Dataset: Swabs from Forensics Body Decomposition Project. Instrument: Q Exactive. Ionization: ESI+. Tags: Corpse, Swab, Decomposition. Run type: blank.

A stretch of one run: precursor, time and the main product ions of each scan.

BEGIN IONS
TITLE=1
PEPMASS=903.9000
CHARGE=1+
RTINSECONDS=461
200.2371 235
270.3152 999
271.3184 200
END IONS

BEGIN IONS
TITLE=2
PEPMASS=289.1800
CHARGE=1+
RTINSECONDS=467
83.0609 140
124.0870 999
125.0710 125
125.0906 78
148.0867 100
165.1133 749
166.0974 771
166.1175 122
167.1010 77
231.1236 330
END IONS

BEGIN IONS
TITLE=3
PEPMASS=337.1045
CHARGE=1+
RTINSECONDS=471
149.0709 551
213.1136 168
272.8716 260
274.8642 210
290.8769 339
292.8802 212
296.1500 602
308.8083 171
314.8605 175
337.1041 999
END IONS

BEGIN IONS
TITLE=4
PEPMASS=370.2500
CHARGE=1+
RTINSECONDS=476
84.9610 52
89.0602 148
124.0870 999
125.0918 75
133.0862 115
247.1709 54
END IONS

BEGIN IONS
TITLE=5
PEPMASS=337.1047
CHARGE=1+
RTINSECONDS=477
272.8726 48
274.8696 64
290.8832 57
292.8802 57
296.1506 127
308.8129 58
314.8212 52
314.8604 87
315.8861 68
337.1041 999
END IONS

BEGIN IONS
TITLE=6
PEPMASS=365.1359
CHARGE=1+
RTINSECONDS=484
84.9609 80
90.9771 352
220.9376 64
263.3098 42
301.1482 52
310.8501 62
319.1607 148
338.8060 82
343.1611 65
365.1355 999
END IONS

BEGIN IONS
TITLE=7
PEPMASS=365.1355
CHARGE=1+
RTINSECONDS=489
90.9780 308
164.9464 44
250.8459 48
299.1332 50
301.1498 71
338.8051 59
338.8429 53
339.2249 81
341.1451 55
365.1353 999
END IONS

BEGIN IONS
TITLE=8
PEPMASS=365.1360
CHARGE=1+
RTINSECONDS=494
84.9611 42
90.9781 290
108.8495 50
144.9127 42
299.1346 55
301.1526 101
319.1621 166
338.8456 48
339.2251 56
365.1355 999
END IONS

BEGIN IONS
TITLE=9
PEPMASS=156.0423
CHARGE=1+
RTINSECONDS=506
97.0080 300
106.9922 407
111.9686 476
113.9639 574
115.9643 280
125.0026 999
126.9555 215
129.9790 237
131.9742 311
156.0420 907
END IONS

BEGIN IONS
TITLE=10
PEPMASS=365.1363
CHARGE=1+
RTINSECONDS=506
84.9202 34
90.9781 251
163.2019 35
186.8906 41
299.1385 45
301.1510 50
319.1599 64
339.2257 61
342.8847 44
365.1361 999
END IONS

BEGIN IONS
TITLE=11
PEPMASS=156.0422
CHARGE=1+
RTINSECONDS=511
90.9481 182
97.0080 330
106.9922 418
111.9686 325
113.9638 501
115.9642 237
125.0026 999
126.9555 157
131.9742 270
156.0419 737
END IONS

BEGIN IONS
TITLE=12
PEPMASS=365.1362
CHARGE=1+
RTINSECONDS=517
90.9780 209
127.9868 39
140.0693 45
301.1501 54
319.1612 56
339.2251 52
351.3694 42
365.1356 999
END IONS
